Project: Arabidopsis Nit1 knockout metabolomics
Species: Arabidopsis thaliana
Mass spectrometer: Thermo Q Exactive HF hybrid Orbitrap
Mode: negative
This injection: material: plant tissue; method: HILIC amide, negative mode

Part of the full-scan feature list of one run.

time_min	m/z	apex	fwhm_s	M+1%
0.02	336.859	8.2e5	2	-
0.02	170.870	4.0e5	9	-
0.02	172.867	2.7e5	9	-
0.10	119.946	3.3e5	3	-
0.14	128.958	2.5e5	2	-
0.14	146.965	8.0e5	5	-
0.14	119.946	4.3e5	3	-
0.17	100.932	6.2e5	7	-
0.22	119.946	5.2e5	5	-
0.25	100.932	8.0e5	4	-
0.25	102.948	2.9e5	13	-
0.26	119.946	5.5e5	3	-
0.27	128.958	2.6e5	6	-
0.30	100.932	8.8e5	3	-
0.31	92.927	3.0e5	10	-
0.32	133.013	2.5e5	12	-
0.35	146.965	1.1e6	6	-
0.39	119.946	5.9e5	9	-
0.40	146.965	1.0e6	5	-
0.43	116.927	5.6e5	13	-
0.44	100.932	1.6e6	8	-
0.44	144.922	4.9e5	12	-
0.46	91.002	1.5e6	3	-
0.48	132.867	4.4e5	17	-
0.49	255.822	1.1e6	55	-
0.49	257.819	1.1e6	55	-
0.49	146.965	1.1e6	7	-
0.49	119.946	6.3e5	5	-
0.49	92.927	3.5e5	17	-
0.50	259.816	4.1e5	47	-
0.50	128.958	2.6e5	12	-
0.50	133.013	2.6e5	8	-
0.51	91.002	1.6e6	19	-
0.54	116.927	8.0e5	6	-
0.54	160.841	1.2e6	4	-
0.54	146.938	4.8e5	29	-
0.55	144.922	7.2e5	19	-
0.55	115.920	6.9e5	11	-
0.55	119.946	5.7e5	2	-
0.56	100.932	2.2e6	10	-
0.56	128.958	2.8e5	4	-
0.61	146.965	9.8e5	3	-
0.61	115.920	7.1e5	3	-
0.61	128.958	2.8e5	5	-
0.63	146.965	1.1e6	2	-
0.63	101.933	2.7e5	17	-
0.64	100.932	2.2e6	7	-
0.67	146.965	1.2e6	5	-
0.67	119.946	6.5e5	3	-
0.67	92.927	3.2e5	11	-
0.67	160.841	1.1e6	11	-
0.69	115.920	7.0e5	26	-
0.70	128.958	2.5e5	4	-
0.71	162.939	3.7e5	49	-
0.71	135.920	2.6e5	53	-
0.73	116.927	7.3e5	4	-
0.73	119.946	6.5e5	5	-
0.73	237.016	3.1e5	2	-
0.73	165.020	5.3e5	2	-
0.74	141.020	1.9e6	3	7
0.74	128.958	2.8e5	7	-
0.75	118.004	1.6e6	2	5
0.75	161.010	1.2e6	2	8
0.75	146.965	1.1e6	2	-
0.75	90.008	5.1e5	2	-
0.75	239.032	3.3e5	3	12
0.75	150.996	2.7e5	2	-
0.76	109.998	1.2e6	2	-
0.76	222.042	2.5e5	3	17
0.77	116.024	8.8e5	3	7
0.77	91.012	3.4e5	2	-
0.78	116.927	6.9e5	4	-
0.78	108.985	1.9e6	2	5
0.78	146.965	9.9e5	8	-
0.78	305.943	8.7e5	2	-
0.78	119.946	5.5e5	2	-
0.78	144.019	4.4e5	3	7
0.78	121.003	3.3e5	2	-
0.78	81.974	3.0e5	2	-
0.79	98.948	2.7e6	2	-
0.79	100.945	8.9e5	2	-
0.79	87.002	5.5e5	2	-
0.79	117.020	3.6e5	2	5
0.80	148.952	1.5e6	2	-
0.80	489.278	5.8e5	2	31
0.81	132.867	3.9e5	3	-
0.82	132.019	2.0e6	2	6
0.82	163.947	3.0e6	2	4
0.82	83.990	2.7e5	2	-
0.83	119.946	5.6e5	2	-
0.84	195.920	1.4e6	2	-
0.84	144.922	6.5e5	17	-
0.84	146.035	2.6e5	2	-
0.85	100.932	2.1e6	8	-
0.85	168.020	4.0e5	2	-
0.85	135.001	2.5e5	2	-
0.86	98.955	5.7e5	2	-
0.86	221.905	2.9e5	2	-
0.86	128.958	2.6e5	4	-
0.87	239.060	4.8e5	4	-
0.87	165.040	4.6e5	4	4
0.87	313.079	2.7e5	3	21
0.90	93.008	3.8e6	3	7
0.91	275.950	2.7e5	2	-
0.91	233.154	2.2e6	3	17
0.91	227.892	1.2e6	2	-
0.91	109.998	3.1e5	1	-
0.92	65.013	2.7e6	3	5
0.92	458.103	3.7e5	2	-
0.92	84.985	2.8e5	2	-
0.93	147.030	3.1e5	2	-
0.94	130.040	2.7e6	2	8
0.94	116.024	1.4e6	2	6
0.94	118.040	1.3e6	2	8
0.94	140.024	5.0e5	2	-
0.94	142.040	5.0e5	2	-
0.94	156.056	2.9e5	2	-
0.94	188.028	2.9e5	2	-
0.95	164.046	2.5e6	2	8
0.95	239.129	1.4e6	2	15
0.95	239.060	9.1e5	2	-
0.95	144.056	8.3e5	2	-
0.95	92.032	4.0e5	2	-
0.95	209.949	3.5e5	3	13
0.95	153.868	2.7e5	36	-
0.96	100.932	2.2e6	6	-
0.96	160.841	9.9e5	12	-
0.96	353.910	9.0e5	2	7
0.96	116.927	6.4e5	9	-
0.96	112.984	5.3e5	7	-
0.96	211.134	4.9e5	2	15
0.96	226.996	3.9e5	11	-
0.96	128.958	3.1e5	10	-
0.96	92.927	2.9e5	8	-
0.96	151.947	2.9e5	2	-
0.96	223.028	2.7e5	2	-
0.96	121.040	2.4e6	2	6
0.96	107.024	1.5e6	2	5
0.96	132.867	6.1e5	10	-
0.97	183.102	3.7e5	2	-
0.98	132.056	4.3e5	3	-
0.98	169.040	4.0e5	2	-
0.98	417.062	3.8e5	2	-
0.99	187.051	9.5e5	2	10
0.99	108.019	3.7e5	2	-
0.99	339.200	3.2e5	5	21
0.99	157.051	2.6e5	3	-
1.00	152.028	3.5e6	2	4
1.00	88.969	1.7e6	2	-
1.00	113.017	1.2e6	2	-
1.00	321.211	1.0e6	2	19
1.00	116.024	7.1e5	2	-
1.00	120.056	6.8e5	2	-
1.00	185.017	6.4e5	2	-
1.00	125.017	4.0e5	2	-
1.00	159.067	2.6e5	2	-
1.00	163.907	2.5e5	2	-
1.00	68.013	2.2e6	2	-
1.00	134.035	1.2e6	3	7
1.00	307.195	1.1e6	2	16
1.00	239.092	9.0e5	2	12
1.00	267.124	6.7e5	2	15
1.00	211.024	6.1e5	2	-
1.00	325.184	5.7e5	4	22
1.00	351.221	5.1e5	2	-
1.00	211.097	4.0e5	2	-
1.01	197.807	1.7e6	60	-
1.01	195.810	1.3e6	60	-
1.01	138.012	1.2e6	2	-
1.01	199.804	8.0e5	60	-
1.01	162.041	7.0e5	2	-
1.01	151.112	6.6e5	2	-
1.01	195.102	6.2e5	2	-
1.01	148.051	4.8e5	3	9
1.01	180.023	3.8e5	2	-
1.01	146.035	2.9e5	3	-
1.02	337.206	1.1e6	2	-
1.02	69.016	7.1e5	2	-
1.02	335.953	6.1e5	2	-
1.02	132.867	4.3e5	2	-
1.02	181.050	3.6e5	2	-
1.03	100.932	2.2e6	3	-
1.03	109.040	2.0e6	3	6
1.03	273.004	9.3e5	2	-
1.03	138.019	9.0e5	2	-
1.03	279.164	8.1e5	2	12
1.03	245.985	3.3e5	2	-
1.03	120.019	2.9e5	3	-
1.03	323.190	2.7e5	2	-
1.03	268.943	2.7e5	2	-
1.03	101.933	2.6e5	5	-
1.03	160.039	3.6e6	2	9
1.03	122.035	2.3e6	2	6
1.03	95.024	2.2e6	2	4
1.03	91.002	1.7e6	16	-
1.03	69.008	3.7e5	2	-
1.03	134.894	2.9e5	9	-
1.04	309.174	2.2e6	2	16
1.04	84.985	1.9e6	2	-
1.04	106.040	1.5e6	2	5
1.04	272.006	1.5e6	2	-
1.04	98.024	4.6e5	2	-
1.04	531.303	4.3e5	1	-
1.04	195.992	3.4e5	2	-
1.04	66.287	3.0e5	2	-
1.04	220.814	2.9e5	2	-
1.04	112.936	2.7e5	2	-
1.05	92.024	7.2e5	3	-
1.05	353.013	4.1e5	2	11
1.06	178.880	2.3e6	4	2
1.06	381.232	3.5e5	2	-
1.06	227.865	3.0e5	3	-
1.06	362.087	2.6e5	2	-
1.07	199.881	3.3e6	3	-
1.07	121.028	2.9e6	2	6
1.07	138.940	7.6e5	2	-
1.07	158.900	5.8e5	3	-
1.07	285.841	4.2e5	2	-
1.07	200.880	4.0e5	3	-
1.07	251.132	3.7e5	2	-
1.07	154.914	3.4e5	2	-
1.07	325.929	2.8e5	2	-
1.07	155.906	2.6e5	2	-
1.07	201.876	2.5e5	3	13
1.07	162.981	8.1e5	2	-
1.08	169.013	1.4e6	2	8
1.08	118.991	6.9e5	2	-
1.08	150.001	6.7e5	2	-
1.08	266.827	5.2e5	2	-
1.09	307.922	4.1e6	2	6
1.09	264.830	1.3e6	2	-
1.09	353.201	8.5e5	2	18
1.09	206.854	7.9e5	4	-
1.09	241.823	5.9e5	2	-
1.09	208.851	2.9e5	4	-
1.10	299.034	1.2e6	2	11
1.10	183.848	7.9e5	3	-
1.10	220.814	5.5e5	2	-
1.10	218.817	5.5e5	2	-
1.10	278.829	5.0e5	2	-
1.10	185.845	4.7e5	3	-
1.10	176.874	4.3e5	2	-
1.10	297.153	3.0e5	2	17
1.10	280.825	3.0e5	1	-
1.10	134.894	2.7e5	9	-
1.11	339.265	3.1e6	2	19
1.11	107.024	1.6e6	2	6
1.11	402.261	7.9e5	2	21
1.11	375.242	6.6e5	2	22
1.11	425.258	2.8e5	2	-
1.11	100.932	2.6e6	9	-
1.11	387.052	1.9e6	2	17
1.11	325.184	1.4e6	2	21
1.11	116.927	8.6e5	5	-
1.11	115.920	6.5e5	5	-
1.11	255.054	4.4e5	2	-
1.11	155.873	3.8e5	4	-
1.11	133.013	3.7e5	4	6
1.11	213.015	3.6e5	1	-
1.11	101.933	3.0e5	9	-
1.11	160.022	2.6e5	2	-
1.11	152.017	2.5e5	2	-
1.12	255.822	1.1e6	3	-
1.12	160.841	1.0e6	3	4
1.12	267.160	1.0e6	2	15
1.12	257.819	9.9e5	3	-
1.12	101.023	9.6e5	3	5
1.12	231.931	8.6e5	4	-
1.12	213.040	7.4e5	2	-
1.12	144.922	7.4e5	9	-
1.12	186.113	5.2e5	8	-
1.12	226.996	4.3e5	3	-
1.12	132.867	3.8e5	6	-
1.12	211.061	3.6e5	2	-
1.12	191.019	3.4e5	65	-
1.12	164.835	3.0e5	3	-
1.12	164.011	2.9e5	2	-
1.12	134.864	2.5e5	6	-
1.13	397.227	1.1e6	2	21
1.13	106.040	5.4e5	2	-
1.13	120.056	4.1e5	2	-
1.13	259.816	3.2e5	3	-
1.13	139.039	2.5e5	2	-
1.14	311.169	1.3e6	3	18
1.14	84.008	7.6e5	1	-
1.14	146.965	5.4e5	4	-
1.14	205.035	5.0e5	2	7
1.14	187.860	4.4e5	3	-
1.14	92.024	3.2e5	2	-
1.14	189.857	2.7e5	3	-
1.14	271.228	2.6e5	2	-
1.14	136.039	2.6e5	2	-
1.15	146.996	4.9e5	2	-
1.15	119.946	3.3e5	5	-
1.15	197.807	1.5e6	7	-
1.15	195.810	1.2e6	7	-
1.15	199.804	7.0e5	7	-
1.15	221.082	6.3e5	2	-
1.15	89.023	5.8e5	4	-
1.16	200.019	3.8e6	2	9
1.16	72.992	3.4e6	2	2
1.16	99.008	1.9e6	2	4
1.16	115.002	1.4e6	2	-
1.16	347.026	9.7e5	2	-
1.16	259.003	7.4e5	2	9
1.16	154.998	7.1e5	2	-
1.16	145.013	6.8e5	2	-
1.16	100.003	5.1e5	2	-
1.16	149.968	4.2e5	2	-
1.16	139.998	3.4e5	2	12
1.16	258.044	3.4e5	2	-
1.17	138.019	2.0e6	2	7
1.17	89.023	6.1e5	2	-
1.17	185.081	3.4e5	3	12
1.18	91.002	1.6e6	3	-
1.19	122.024	3.9e6	2	6
1.19	208.969	2.2e6	2	6
1.19	121.028	5.6e5	2	9
1.19	129.055	3.6e5	2	-
1.20	108.019	1.2e6	2	-
1.20	321.005	9.1e5	2	-
1.20	160.841	8.2e5	2	-
1.20	162.838	8.0e5	2	-
1.20	257.819	7.0e5	2	-
1.20	255.822	6.9e5	2	-
1.20	186.040	6.0e5	2	-
1.20	323.002	5.7e5	2	-
1.20	187.860	5.2e5	2	-
1.20	419.067	3.2e5	2	-
1.20	189.857	3.2e5	2	-
1.20	168.029	2.7e5	2	-
1.20	164.835	2.5e5	2	-
1.20	151.039	3.6e5	2	-
1.21	334.093	5.7e5	2	-
1.22	327.932	2.9e6	3	8
1.22	245.804	3.9e5	1	-
1.22	255.833	3.4e5	2	-
1.22	226.830	4.1e6	2	-
1.22	276.799	3.2e6	2	-
1.22	292.773	9.7e5	2	-
1.22	531.629	6.0e5	2	-
1.22	126.511	5.0e5	2	-
1.22	371.872	4.3e5	2	-
1.22	434.653	4.0e5	2	-
1.22	318.932	3.9e5	2	-
1.22	313.839	3.7e5	2	-
1.22	193.050	3.5e5	2	-
1.22	172.910	3.2e5	2	-
1.22	440.645	3.2e5	2	-
1.23	327.907	3.1e6	2	-
1.23	316.739	2.1e6	4	-
1.23	337.740	1.9e6	2	11
1.23	563.554	1.7e6	2	-
1.23	438.649	1.1e6	2	-
1.23	318.737	8.9e5	4	-
1.23	253.809	8.4e5	2	-
1.23	227.830	5.2e5	2	-
1.23	435.652	3.0e5	2	-
1.23	224.835	2.8e5	2	-
1.24	196.976	9.8e5	1	-
1.24	256.977	5.4e5	2	-
1.25	171.065	5.4e5	2	-
1.25	101.023	3.0e6	3	3
1.25	91.002	1.8e6	5	-
1.25	315.029	1.4e6	2	-
1.25	167.037	7.3e5	2	-
1.25	177.040	3.9e5	1	-
1.26	187.024	3.5e5	2	-
1.26	287.747	3.0e5	4	-
1.27	185.035	4.0e6	2	-
1.27	264.934	2.3e6	2	-
1.27	394.891	1.9e6	2	-
1.27	215.019	1.6e6	2	-
1.27	241.995	1.6e6	2	-
1.27	212.910	1.3e6	2	-
1.27	329.013	1.1e6	2	-
1.27	261.025	8.2e5	2	-
1.27	289.020	3.4e5	1	-
1.27	112.654	3.0e5	3	-
1.27	299.919	2.5e5	2	-
1.28	508.995	1.5e6	2	13
1.28	115.039	5.7e5	3	-
1.28	242.176	3.6e6	2	14
1.28	165.022	3.8e5	1	-
1.28	71.750	3.7e5	2	-
1.28	819.527	3.4e5	2	50
1.29	791.497	4.0e6	2	53
1.29	208.985	3.0e6	2	-
1.29	173.008	1.9e6	2	-
1.29	300.922	1.8e6	2	-
1.29	99.007	1.5e6	2	-
1.29	151.039	1.4e6	2	-
1.29	236.005	1.3e6	2	-
1.29	111.008	1.1e6	2	-
1.29	210.982	1.0e6	2	-
1.29	221.045	8.3e5	2	-
1.29	85.028	8.3e5	2	-
1.29	199.804	6.4e5	5	-
1.29	215.128	6.3e5	1	-
1.29	427.088	5.9e5	2	-
